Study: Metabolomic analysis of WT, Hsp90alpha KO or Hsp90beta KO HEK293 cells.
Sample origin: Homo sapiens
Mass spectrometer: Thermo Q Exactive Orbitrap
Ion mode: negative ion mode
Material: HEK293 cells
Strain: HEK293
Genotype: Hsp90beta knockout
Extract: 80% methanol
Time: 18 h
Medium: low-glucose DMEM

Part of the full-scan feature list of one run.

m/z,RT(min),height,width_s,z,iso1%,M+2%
442.987,14.93,9.7e4,47,-,-,-
436.967,14.93,7.0e4,29,-,-,-
347.013,14.93,4.4e4,27,-,-,-
85.029,14.95,1.6e5,33,-,-,-
408.955,14.95,1.0e5,24,-,-,-
248.978,14.95,3.7e4,15,-,-,-
312.985,14.97,6.3e4,26,-,-,-
183.103,14.97,3.7e4,247,-,-,-
130.023,15.00,1.7e5,15,-,-,-
332.960,15.00,6.6e4,29,-,-,-
131.026,15.00,6.5e4,15,-,-,-
363.981,15.00,4.5e4,27,-,-,-
458.948,15.00,4.2e4,31,-,-,-
88.012,15.00,4.1e4,112,-,-,-
182.021,15.00,3.9e4,250,-,-,-
366.991,15.02,1.2e5,36,-,-,-
164.035,15.02,6.2e4,260,-,-,-
386.043,15.04,4.3e4,9,-,-,-
562.948,15.04,3.9e4,24,-,-,-
126.936,15.04,3.5e4,166,-,-,-
122.025,15.06,1.8e5,12,-,-,-
464.968,15.06,1.1e5,28,-,-,-
360.971,15.06,7.9e4,32,-,-,-
98.967,15.06,5.9e4,173,-,-,-
304.061,15.06,5.5e4,19,-,-,-
430.937,15.06,3.4e4,23,-,-,-
150.056,15.08,5.0e4,253,-,-,-
152.996,15.08,3.6e4,161,-,-,-
135.020,15.08,3.3e4,151,-,-,-
130.061,15.10,1.1e5,13,-,-,-
485.199,15.12,1.1e5,26,-,-,-
323.146,15.12,5.6e4,17,-,-,-
404.053,15.12,5.0e4,51,-,-,-
368.999,15.15,6.0e4,26,-,-,-
188.057,15.15,4.6e4,42,-,-,-
461.958,15.15,3.4e4,18,-,-,-
373.013,15.17,9.2e4,25,1,30,-
375.019,15.17,3.6e4,24,-,-,-
91.031,15.17,3.6e4,24,-,-,-
216.919,15.17,3.5e4,19,-,-,-
376.023,15.19,1.2e5,24,-,-,-
412.882,15.19,1.0e5,19,-,-,-
162.056,15.19,4.9e4,291,-,-,-
372.009,15.19,4.4e4,25,-,-,-
169.098,15.19,3.5e4,59,-,-,-
166.994,15.19,3.3e4,23,-,-,-
314.905,15.21,2.8e5,20,-,-,-
336.887,15.21,1.3e5,19,-,-,-
385.016,15.21,7.2e4,17,-,-,-
434.864,15.21,5.9e4,17,-,-,-
159.965,15.21,4.1e4,5,-,-,-
363.071,15.21,4.1e4,20,-,-,-
456.846,15.21,3.8e4,13,-,-,-
216.928,15.23,5.4e5,28,-,-,-
265.057,15.23,3.9e5,15,1,7,-
227.101,15.23,1.9e5,18,-,-,-
292.923,15.23,1.7e5,55,-,-,-
243.075,15.23,9.1e4,17,-,-,-
169.062,15.23,6.3e4,298,-,-,-
146.095,15.23,5.9e4,14,-,-,-
347.060,15.23,5.0e4,18,-,-,-
181.947,15.23,4.8e4,23,-,-,-
274.887,15.23,4.0e4,22,-,-,-
203.057,15.25,6.2e4,19,-,-,-
175.025,15.25,5.9e4,18,-,-,-
542.047,15.25,5.2e4,11,-,-,-
520.065,15.25,4.9e4,10,-,-,-
286.068,15.25,3.8e4,13,-,-,-
304.079,15.29,3.7e5,13,1,11,-
444.069,15.29,9.8e4,13,-,-,-
402.056,15.31,1.2e5,14,-,-,-
101.036,15.31,3.8e4,161,-,-,-
119.025,15.31,3.5e4,123,-,-,-
343.002,15.36,9.9e4,46,-,-,-
134.025,15.36,5.0e4,259,-,-,-
119.030,15.36,4.3e4,98,-,-,-
340.995,15.40,9.2e4,47,-,-,-
467.108,15.40,6.5e4,13,-,-,-
262.996,15.40,4.0e4,10,-,-,-
279.461,15.40,3.8e4,11,-,-,-
646.966,15.42,8.2e4,19,-,-,-
464.098,15.42,6.3e4,15,-,-,-
119.039,15.42,4.1e4,27,-,-,-
663.930,15.42,3.3e4,19,-,-,-
446.031,15.44,8.3e4,14,-,-,-
172.001,15.44,4.2e4,20,-,-,-
447.034,15.46,4.6e5,16,1,18,-
524.993,15.46,4.4e5,18,1,55,-
301.483,15.46,3.2e5,19,2,29,-
303.992,15.46,2.5e5,18,2,30,-
445.027,15.46,1.4e5,16,-,-,-
130.061,15.46,1.2e5,52,-,-,-
302.988,15.46,9.3e4,15,-,-,-
94.030,15.46,8.3e4,300,-,-,-
272.477,15.46,7.0e4,16,-,-,-
260.488,15.46,4.6e4,16,-,-,-
273.480,15.46,4.5e4,19,-,-,-
305.045,15.46,3.4e4,16,-,-,-
78.959,15.48,5.4e5,27,-,-,-
271.473,15.48,3.1e5,18,2,33,-
273.981,15.48,2.5e5,16,2,33,-
543.966,15.48,2.3e5,18,1,16,23
603.977,15.48,1.3e5,18,1,32,29
641.949,15.48,1.1e5,20,-,-,-
619.966,15.48,9.2e4,18,-,-,-
608.994,15.48,7.9e4,19,1,49,-
546.975,15.48,4.7e4,20,1,57,-
386.033,15.48,3.6e4,13,-,-,-
624.982,15.51,7.1e4,18,-,-,-
302.487,15.51,6.8e4,14,-,-,-
180.067,15.51,3.4e4,133,-,-,-
267.962,15.53,2.1e5,54,-,-,-
264.952,15.53,1.4e5,46,-,-,-
548.983,15.53,1.4e5,20,-,-,-
272.978,15.53,7.1e4,16,-,-,-
303.490,15.53,4.3e4,19,-,-,-
151.051,15.55,1.0e5,258,-,-,-
696.104,15.55,5.4e4,20,-,-,-
281.971,15.55,3.5e4,15,-,-,-
254.913,15.59,6.2e4,76,-,-,-
168.067,15.59,3.4e4,152,-,-,-
701.121,15.61,4.6e4,15,-,-,-
154.026,15.63,3.9e4,160,-,-,-
543.170,15.63,3.5e4,15,-,-,-
293.063,15.65,2.3e5,23,-,-,-
174.102,15.65,7.8e4,22,-,-,-
271.081,15.67,3.9e5,23,-,-,-
131.083,15.67,3.2e5,22,-,-,-
209.081,15.67,1.0e5,22,-,-,-
369.058,15.67,8.5e4,24,-,-,-
337.111,15.67,4.5e4,20,-,-,-
191.029,15.67,3.9e4,15,-,-,-
119.039,15.67,3.3e4,6,-,-,-
347.216,15.70,6.5e4,17,-,-,-
156.078,15.70,4.0e4,24,-,-,-
404.131,15.70,3.3e4,19,-,-,-
155.002,15.72,3.3e5,5,-,-,-
255.107,15.72,2.9e5,26,1,10,-
130.042,15.72,1.7e5,113,-,-,-
231.063,15.72,8.0e4,25,-,-,-
467.035,15.72,4.8e4,26,-,-,-
133.041,15.72,3.6e4,158,-,-,-
391.040,15.74,1.1e5,25,-,-,-
445.193,15.74,5.7e4,17,-,-,-
375.066,15.74,5.7e4,26,-,-,-
489.018,15.74,5.0e4,23,-,-,-
369.198,15.74,4.5e4,15,-,-,-
390.116,15.76,5.9e4,17,-,-,-
413.022,15.78,3.6e4,24,-,-,-
584.046,15.84,2.0e5,17,-,-,-
402.995,15.84,1.7e5,17,-,-,-
292.020,15.84,1.6e5,17,1,27,-
582.040,15.84,1.0e5,17,1,42,-
175.025,15.84,6.9e4,19,-,-,-
291.518,15.84,4.6e4,15,-,-,-
438.082,15.84,3.5e4,12,-,-,-
590.067,15.87,3.9e5,15,1,9,-
155.002,15.87,3.5e5,8,-,-,-
289.010,15.87,2.3e5,17,2,20,-
588.060,15.87,1.2e5,15,-,-,-
589.063,15.87,9.4e4,14,-,-,-
601.012,15.87,9.1e4,15,-,-,-
294.528,15.87,8.0e4,17,-,-,-
118.041,15.89,8.7e4,19,-,-,-
181.045,15.89,6.1e4,17,-,-,-
122.025,15.91,1.8e5,24,-,-,-
607.032,15.91,6.0e4,14,-,-,-
376.100,15.93,5.6e4,18,-,-,-
346.000,15.95,4.1e4,30,-,-,-
100.040,15.95,3.4e4,172,-,-,-
155.002,15.97,3.5e5,6,-,-,-
204.034,15.99,4.8e5,22,-,-,-
206.040,16.02,4.6e4,26,-,-,-
168.043,16.02,3.7e4,40,-,-,-
126.056,16.04,9.1e4,56,-,-,-
270.005,16.04,5.8e4,18,-,-,-
367.982,16.04,5.2e4,17,-,-,-
119.039,16.06,3.9e4,38,-,-,-
155.002,16.10,3.5e5,16,-,-,-
233.030,16.10,1.7e5,17,-,-,-
236.040,16.10,7.3e4,14,-,-,-
122.025,16.13,1.7e5,20,-,-,-
145.014,16.13,1.0e5,26,-,-,-
362.084,16.15,3.9e4,13,-,-,-
308.058,16.15,3.5e4,87,-,-,-
175.036,16.17,5.4e4,15,-,-,-
196.895,16.19,3.9e5,84,-,-,-
198.959,16.19,7.9e4,115,-,-,-
197.895,16.19,5.4e4,80,-,-,-
135.030,16.21,3.5e4,153,-,-,-
276.936,16.24,4.1e4,77,-,-,-
171.030,16.24,4.1e4,32,-,-,-
270.102,16.26,1.3e5,263,-,-,-
274.872,16.28,3.5e4,36,-,-,-
128.018,16.28,3.4e4,166,-,-,-
95.976,16.30,3.6e4,104,-,-,-
156.925,16.32,7.2e4,74,-,-,-
181.947,16.32,6.1e4,66,-,-,-
201.113,16.32,3.9e4,249,-,-,-
154.928,16.35,2.1e5,86,-,-,-
174.947,16.35,9.2e4,82,-,-,-
336.887,16.37,1.4e5,66,-,-,-
456.847,16.37,3.6e4,61,-,-,-
352.968,16.39,3.4e4,29,-,-,-
434.865,16.41,4.7e4,64,-,-,-
119.039,16.41,4.0e4,59,-,-,-
238.981,16.48,4.0e4,118,-,-,-
155.002,16.50,3.6e5,17,-,-,-
238.910,16.52,4.7e4,65,-,-,-
254.959,16.57,6.3e4,99,-,-,-
274.887,16.57,5.6e4,61,-,-,-
358.869,16.63,4.0e4,52,-,-,-
298.931,16.66,1.9e5,67,-,-,-
236.887,16.70,4.9e4,46,-,-,-
135.895,16.70,4.0e4,62,-,-,-
258.913,16.72,5.2e4,50,-,-,-
318.877,16.72,3.9e4,42,-,-,-
155.002,16.77,3.7e5,19,-,-,-
260.976,16.83,4.1e5,87,-,-,-
240.970,16.83,3.4e4,116,-,-,-
328.059,16.85,4.3e4,71,-,-,-
402.916,16.85,3.3e4,44,-,-,-
195.906,16.90,7.5e4,59,-,-,-
358.941,16.90,3.6e4,62,-,-,-
194.906,16.92,4.6e5,60,-,-,-
181.009,16.92,1.5e5,72,-,-,-
237.124,16.92,7.1e4,260,-,-,-
299.007,16.92,6.5e4,70,-,-,-
236.931,16.92,6.1e4,61,-,-,-
320.913,16.92,5.9e4,53,-,-,-
107.054,16.92,5.7e4,252,-,-,-
143.021,16.92,4.5e4,71,-,-,-
119.039,16.92,4.2e4,63,-,-,-
162.983,16.92,3.4e4,139,-,-,-
117.929,16.96,2.1e5,63,-,-,-
122.025,16.96,1.8e5,74,-,-,-
118.927,16.96,6.0e4,60,-,-,-
136.892,16.99,9.1e4,59,-,-,-
114.934,16.99,8.9e4,66,-,-,-
134.895,17.01,2.9e5,64,-,-,-
119.031,17.01,3.8e4,37,-,-,-
426.023,17.05,4.8e4,29,-,-,-
110.025,17.07,3.0e5,379,-,-,-
130.061,17.07,1.2e5,83,-,-,-
559.983,17.07,8.7e4,19,-,-,-
362.031,17.07,6.3e4,15,-,-,-
331.000,17.07,5.1e4,252,-,-,-
386.008,17.07,4.0e4,17,-,-,-
440.022,17.09,4.0e5,17,1,12,9
418.040,17.09,3.9e5,13,1,13,-
462.004,17.09,2.3e5,18,-,-,-
663.120,17.09,2.0e5,12,1,31,19
424.048,17.09,1.0e5,17,-,-,-
505.966,17.09,3.7e4,21,-,-,-
196.061,17.09,3.7e4,30,-,-,-
178.051,17.09,3.5e4,165,-,-,-
124.040,17.11,4.8e5,273,-,-,-
240.051,17.11,2.0e5,14,1,16,-
364.026,17.11,1.8e5,18,-,-,-
641.137,17.11,1.1e5,9,-,-,-
685.105,17.11,9.3e4,12,1,20,-
498.006,17.11,6.3e4,13,-,-,-
163.025,17.11,6.0e4,127,-,-,-
441.970,17.11,5.8e4,14,-,-,-
80.018,17.11,5.7e4,12,-,-,-
446.029,17.11,5.6e4,17,1,32,-
172.062,17.11,5.3e4,40,-,-,-
783.087,17.11,5.3e4,10,-,-,-
463.979,17.11,5.1e4,15,-,-,-
324.075,17.11,4.4e4,12,-,-,-
358.018,17.11,4.4e4,17,-,-,-
707.086,17.11,3.9e4,13,-,-,-
216.051,17.11,3.7e4,12,-,-,-
805.067,17.11,3.5e4,9,-,-,-
139.023,17.14,2.9e5,390,-,-,-
483.985,17.14,1.2e5,19,-,-,-
537.999,17.14,8.0e4,15,-,-,-
126.905,17.14,7.0e4,259,-,-,-
761.104,17.14,4.4e4,10,-,-,-
400.003,17.14,4.2e4,18,-,-,-
216.854,17.16,8.0e4,26,-,-,-
344.050,17.16,6.9e4,15,-,-,-
150.002,17.16,6.3e4,288,-,-,-
441.997,17.16,4.6e4,18,-,-,-
202.026,17.16,3.6e4,128,-,-,-
603.947,17.16,3.6e4,18,-,-,-
463.007,17.16,3.3e4,19,-,-,-
155.002,17.18,3.5e5,8,-,-,-
581.965,17.18,5.7e4,21,-,-,-
119.031,17.20,4.2e4,38,-,-,-
365.031,17.20,3.8e4,48,-,-,-
119.031,17.24,3.3e4,21,-,-,-
178.062,17.29,9.0e4,293,-,-,-
155.002,17.31,3.4e5,16,-,-,-
206.057,17.31,3.8e4,157,-,-,-
204.971,17.35,5.6e4,22,-,-,-
263.035,17.37,1.1e5,160,-,-,-
358.941,17.37,4.6e4,20,-,-,-
274.887,17.37,3.7e4,18,-,-,-
180.018,17.37,3.5e4,147,-,-,-
140.072,17.37,3.4e4,160,-,-,-
176.936,17.40,5.6e5,158,-,-,-
127.001,17.40,1.9e5,84,-,-,-
198.918,17.40,1.7e5,98,-,-,-
213.026,17.40,7.3e4,255,-,-,-
261.017,17.40,5.8e4,64,-,-,-
214.981,17.40,5.4e4,96,-,-,-
119.039,17.40,4.1e4,16,-,-,-
292.958,17.40,4.0e4,95,-,-,-
159.066,17.42,1.0e5,304,-,-,-
256.991,17.42,7.4e4,100,-,-,-
318.877,17.42,4.8e4,20,-,-,-
122.033,17.42,4.3e4,250,-,-,-
305.023,17.44,8.2e4,58,-,-,-
263.012,17.44,5.7e4,24,-,-,-
164.047,17.46,1.6e5,306,-,-,-
137.004,17.46,1.2e5,114,-,-,-
364.961,17.46,9.3e4,21,-,-,-
258.926,17.46,6.9e4,44,-,-,-
283.029,17.46,6.0e4,72,-,-,-
143.991,17.46,5.4e4,17,-,-,-
203.023,17.46,4.9e4,99,-,-,-
200.955,17.46,4.3e4,87,-,-,-
219.007,17.46,3.5e4,91,-,-,-
238.910,17.46,3.4e4,18,-,-,-
99.006,17.48,2.8e5,88,-,-,-
135.045,17.48,2.5e5,387,-,-,-
105.019,17.48,2.4e5,379,-,-,-
116.973,17.48,1.7e5,25,-,-,-
121.031,17.48,6.9e4,155,-,-,-
164.957,17.48,5.8e4,21,-,-,-
207.009,17.48,5.2e4,111,-,-,-
342.979,17.48,4.2e4,75,-,-,-
322.973,17.48,3.3e4,87,-,-,-
96.970,18.06,9.0e4,8,-,-,-
103.004,18.08,2.6e5,11,1,4,-
149.009,18.08,1.7e5,10,1,4,-
72.993,18.08,1.7e5,6,1,2,-
141.017,18.08,1.4e5,6,-,-,-
83.025,18.08,1.4e5,4,-,-,-
191.020,18.08,9.1e4,7,1,6,-
175.025,18.08,8.7e4,7,1,6,-
115.004,18.08,8.1e4,8,1,4,5
73.029,18.08,6.4e4,14,-,-,-
103.999,18.08,4.2e4,4,-,-,-
98.025,18.10,4.0e5,6,-,-,-
132.030,18.10,7.8e4,14,-,-,-
118.999,18.10,5.3e4,14,-,-,-
156.030,18.10,3.4e4,15,-,-,-
90.020,18.13,5.6e4,7,-,-,-
84.009,18.13,4.3e4,6,-,-,-
148.025,18.13,3.9e4,15,-,-,-
116.035,18.15,6.5e4,10,-,-,-
126.965,18.15,5.6e4,10,-,-,-
130.015,18.15,3.8e4,7,-,-,-
141.017,18.17,1.6e5,15,-,-,-
145.963,18.17,5.5e4,10,-,-,-
98.025,18.19,4.6e5,6,-,-,-
83.025,18.19,2.5e5,7,-,-,-
102.020,18.19,1.0e5,10,-,-,-
88.004,18.19,6.5e4,11,-,-,-
96.009,18.19,6.5e4,11,-,-,-
119.035,18.22,1.7e5,12,-,-,-
96.970,18.22,1.4e5,14,-,-,-
88.988,18.22,9.2e4,15,-,-,-
87.009,18.22,8.2e4,12,1,4,-
99.020,18.22,6.9e4,12,1,3,22
118.015,18.22,4.2e4,14,-,-,-
89.024,18.22,4.1e4,14,-,-,-
85.004,18.24,1.5e5,8,-,-,-
114.020,18.24,1.5e5,14,-,-,-
84.009,18.24,1.0e5,7,-,-,-
116.035,18.24,8.7e4,6,-,-,-
126.965,18.24,6.9e4,6,-,-,-
90.020,18.24,6.4e4,8,-,-,-
111.020,18.24,6.1e4,8,1,8,-
113.036,18.24,5.8e4,10,-,-,-
112.004,18.24,5.6e4,11,1,6,-
112.986,18.24,5.3e4,14,-,-,-
89.996,18.24,5.1e4,15,-,-,-
74.025,18.24,4.9e4,14,-,-,-
97.041,18.24,4.5e4,11,-,-,-
137.036,18.24,4.4e4,14,-,-,-
125.036,18.24,3.9e4,10,-,-,-
141.031,18.24,3.3e4,14,-,-,-
73.029,18.38,3.9e4,7,-,-,-
232.975,18.40,1.3e5,17,-,-,-
132.030,18.40,7.7e4,7,-,-,-
149.009,18.42,7.0e4,14,1,3,-
115.004,18.42,4.4e4,19,-,-,-
141.017,18.45,1.8e5,10,-,-,-
88.004,18.45,1.2e5,14,-,-,-
100.004,18.45,4.4e4,14,-,-,-
109.041,18.52,7.3e4,12,-,-,-
74.025,18.52,5.3e4,14,-,-,-
112.004,18.52,4.4e4,12,-,-,-
96.970,18.54,2.3e5,14,-,-,-
136.052,18.54,5.8e4,14,-,-,-
103.004,18.56,2.2e5,28,-,-,-
72.993,18.56,2.2e5,23,-,-,-
